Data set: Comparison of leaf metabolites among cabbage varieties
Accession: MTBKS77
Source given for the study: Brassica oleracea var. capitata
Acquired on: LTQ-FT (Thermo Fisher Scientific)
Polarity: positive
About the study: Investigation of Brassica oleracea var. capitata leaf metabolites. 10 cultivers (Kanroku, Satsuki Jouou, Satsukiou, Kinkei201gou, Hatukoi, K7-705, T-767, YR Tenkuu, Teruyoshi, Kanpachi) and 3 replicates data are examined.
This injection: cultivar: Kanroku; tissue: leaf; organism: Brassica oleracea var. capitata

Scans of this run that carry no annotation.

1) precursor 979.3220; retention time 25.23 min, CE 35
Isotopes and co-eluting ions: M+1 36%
[962.6826,100];
[743.0829,58];
[637.2960,47];
[928.6062,40];
[767.4489,38];
[942.8145,37];
[817.4969,35];
[691.1994,27];
[845.4352,20];
[512.3585,18];
[900.2259,8]

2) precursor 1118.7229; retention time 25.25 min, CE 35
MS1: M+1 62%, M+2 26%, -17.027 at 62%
[667.3890,100];
[1074.5178,95];
[1061.8677,62];
[1080.4054,48];
[893.4543,34];
[956.1960,29];
[1001.4761,23]

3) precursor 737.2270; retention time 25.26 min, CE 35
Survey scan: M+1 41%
[369.0472,100];
[207.0968,16];
[351.0363,14]

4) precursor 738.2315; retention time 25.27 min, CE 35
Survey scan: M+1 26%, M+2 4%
[370.1293,100];
[368.9573,79];
[208.1677,12];
[207.1057,11];
[351.2188,11];
[352.1167,10];
[575.3218,5];
[712.1652,4];
[681.0067,3];
[719.9119,2]

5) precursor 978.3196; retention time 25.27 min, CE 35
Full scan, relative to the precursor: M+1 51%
[868.9330,100];
[959.4964,99];
[798.4376,95];
[604.3095,93];
[806.4428,84];
[871.5305,80];
[653.3373,57];
[369.0118,42];
[687.2766,41];
[864.3987,35];
[489.5159,34];
[813.6678,33];
[638.7497,31];
[459.2230,26];
[814.7655,24];
[351.1486,24]

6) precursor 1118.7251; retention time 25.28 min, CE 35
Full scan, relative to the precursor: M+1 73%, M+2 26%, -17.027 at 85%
[919.5674,100];
[1053.7745,76]

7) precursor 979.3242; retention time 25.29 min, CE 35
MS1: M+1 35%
[956.5740,100];
[837.9819,47];
[667.4224,18];
[889.0301,17];
[739.4644,13];
[901.7690,12];
[341.4099,11];
[831.5979,10];
[803.2015,9];
[752.5854,5];
[817.5471,3]

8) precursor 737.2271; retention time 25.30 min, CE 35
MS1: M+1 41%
[369.0470,100];
[350.9815,13];
[207.0829,12]

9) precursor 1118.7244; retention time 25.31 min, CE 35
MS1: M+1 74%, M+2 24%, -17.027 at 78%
[910.8922,100];
[1050.8893,81];
[893.2950,61];
[938.0309,40];
[1100.2518,32];
[920.2314,29];
[894.1093,24]

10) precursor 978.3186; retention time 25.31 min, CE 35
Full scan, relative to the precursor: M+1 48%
[861.4287,100];
[282.1125,85];
[478.2960,76];
[634.4402,52];
[959.9891,48];
[780.5059,44];
[785.3374,43];
[798.7549,36];
[885.5675,33];
[676.3583,33];
[814.9764,30];
[880.7028,27];
[849.3766,11]

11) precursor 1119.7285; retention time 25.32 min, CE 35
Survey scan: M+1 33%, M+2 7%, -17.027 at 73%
[811.1534,100];
[1098.1562,92];
[810.3695,67];
[505.9512,52];
[893.2168,43];
[909.0652,27];
[343.2542,25];
[1100.9675,18]

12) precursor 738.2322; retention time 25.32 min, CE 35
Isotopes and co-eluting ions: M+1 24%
[369.0656,100];
[370.1619,57];
[351.1205,13];
[207.1666,8];
[701.9034,7];
[208.2244,6];
[640.5554,6];
[723.7443,4];
[352.1215,4];
[597.1954,3];
[719.0223,3];
[720.0280,2];
[680.9019,2]

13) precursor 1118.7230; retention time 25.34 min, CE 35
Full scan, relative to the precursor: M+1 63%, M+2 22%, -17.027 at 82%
[894.4766,100];
[1075.2294,67];
[1052.1553,25];
[771.1213,15]

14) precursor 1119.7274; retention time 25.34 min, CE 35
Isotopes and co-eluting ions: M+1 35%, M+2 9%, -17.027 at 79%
[1086.9110,100];
[795.1966,90];
[876.3776,87];
[649.4772,78];
[599.1836,69];
[939.5497,48];
[338.0192,47];
[425.3290,42];
[1091.5735,24];
[1102.5553,13]

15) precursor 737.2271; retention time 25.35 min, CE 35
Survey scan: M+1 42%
[369.0159,100];
[351.0762,14];
[207.1192,11];
[679.7575,3];
[574.4535,2];
[680.5609,2];
[283.1063,2]

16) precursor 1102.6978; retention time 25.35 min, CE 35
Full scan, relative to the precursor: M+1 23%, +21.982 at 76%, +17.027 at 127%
[665.2706,100];
[666.3892,50];
[1084.6357,35];
[647.2385,33];
[485.3250,23];
[486.3088,18];
[648.3321,18];
[1044.4005,16];
[1083.5374,15];
[892.4135,13];
[1043.3961,9];
[607.2814,8];
[891.3585,7];
[970.6179,6];
[391.2190,5];
[893.3766,5];
[339.1062,5];
[834.4216,5]

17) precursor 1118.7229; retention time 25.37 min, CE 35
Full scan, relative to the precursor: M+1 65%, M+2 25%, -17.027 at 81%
[1091.6583,100];
[773.3337,85];
[755.2366,66];
[1072.5464,55]

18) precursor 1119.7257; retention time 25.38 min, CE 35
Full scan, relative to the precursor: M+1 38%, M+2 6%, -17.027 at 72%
[1096.9482,100];
[1101.1846,69];
[1029.8376,63];
[834.1937,49];
[983.4264,48];
[1091.0541,48];
[1102.7974,31];
[1059.1454,27];
[1089.8257,25];
[877.4602,18];
[807.0651,14]

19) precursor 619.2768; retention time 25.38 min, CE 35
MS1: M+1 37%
[575.1967,100];
[601.2507,83];
[452.2253,36];
[600.6409,8];
[460.2772,5];
[287.2382,3];
[496.0812,3]

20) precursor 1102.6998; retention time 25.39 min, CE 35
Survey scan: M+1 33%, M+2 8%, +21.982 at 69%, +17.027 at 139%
[665.2412,100];
[666.2471,96];
[1084.5524,61];
[1044.4158,35];
[648.3209,33];
[647.3510,27];
[485.2860,25];
[486.2809,24];
[971.4280,13];
[892.3623,12];
[893.2631,12];
[607.2979,10];
[1074.3943,8];
[989.6445,7];
[505.2809,7];
[608.4148,7];
[834.6393,6];
[487.3719,5]

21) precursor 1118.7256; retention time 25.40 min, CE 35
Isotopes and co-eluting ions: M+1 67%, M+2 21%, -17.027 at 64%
[1098.6719,100];
[894.5037,46];
[759.0440,29];
[794.2477,22];
[664.4331,20];
[1100.7562,11]

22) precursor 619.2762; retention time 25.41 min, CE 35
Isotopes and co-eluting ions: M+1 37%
[575.1670,100];
[601.2239,88];
[452.2056,35];
[496.0200,4];
[460.2535,4];
[287.2075,2]

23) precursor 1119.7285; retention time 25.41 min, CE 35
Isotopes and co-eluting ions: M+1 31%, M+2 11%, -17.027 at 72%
[956.0688,100];
[810.2223,97];
[1045.6775,73];
[593.8280,68];
[1082.8964,58];
[649.4719,54];
[1088.7520,53];
[1101.4203,28]

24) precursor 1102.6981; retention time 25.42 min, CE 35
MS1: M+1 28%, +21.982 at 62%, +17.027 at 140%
[665.3112,100];
[666.3837,52];
[647.2968,32];
[1083.6138,22];
[648.3329,21];
[1084.5686,20];
[1044.4375,18];
[486.3131,18];
[485.3201,15];
[607.2819,11];
[1043.3896,10];
[892.3694,10];
[339.2203,9];
[745.6670,7];
[608.4097,7];
[891.3384,6];
[504.1820,6];
[893.3201,5]

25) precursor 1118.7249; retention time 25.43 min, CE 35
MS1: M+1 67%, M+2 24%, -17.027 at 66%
[892.5144,100];
[971.7153,98];
[894.5087,71];
[981.6990,66];
[1100.6460,65];
[496.0931,61];
[989.3353,19]

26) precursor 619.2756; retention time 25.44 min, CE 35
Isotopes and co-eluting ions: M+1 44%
[575.1852,100];
[601.1811,81];
[452.2806,31];
[460.2421,6];
[495.9992,3];
[287.1749,2]

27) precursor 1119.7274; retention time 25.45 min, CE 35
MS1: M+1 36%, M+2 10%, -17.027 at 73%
[818.4805,100];
[810.5514,92];
[833.1133,73];
[712.3481,60];
[1104.5898,49];
[995.4130,30];
[1043.0520,26];
[1061.6958,19];
[535.0864,14]

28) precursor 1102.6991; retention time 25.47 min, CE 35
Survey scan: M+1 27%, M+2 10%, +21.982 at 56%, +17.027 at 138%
[665.2423,100];
[666.2445,76];
[1084.6813,39];
[647.2856,36];
[648.3013,26];
[486.2326,21];
[1083.6106,20];
[1044.4950,18];
[485.3073,18];
[1043.4187,12];
[892.4436,12];
[891.4636,10];
[339.1563,9];
[971.4648,9];
[607.2621,8];
[970.4595,7];
[632.4423,6];
[504.2999,6]

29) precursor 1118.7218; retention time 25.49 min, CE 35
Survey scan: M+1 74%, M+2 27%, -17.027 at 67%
[1103.2742,100];
[1100.0764,79];
[1100.8621,65];
[751.1281,47];
[888.2200,43];
[1060.4366,36];
[780.9598,20];
[784.3560,18]

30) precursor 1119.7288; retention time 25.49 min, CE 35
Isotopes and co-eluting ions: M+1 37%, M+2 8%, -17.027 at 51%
[1007.6683,100];
[1101.7028,100];
[1063.4011,91];
[478.2786,76];
[982.8828,40];
[957.6068,12]
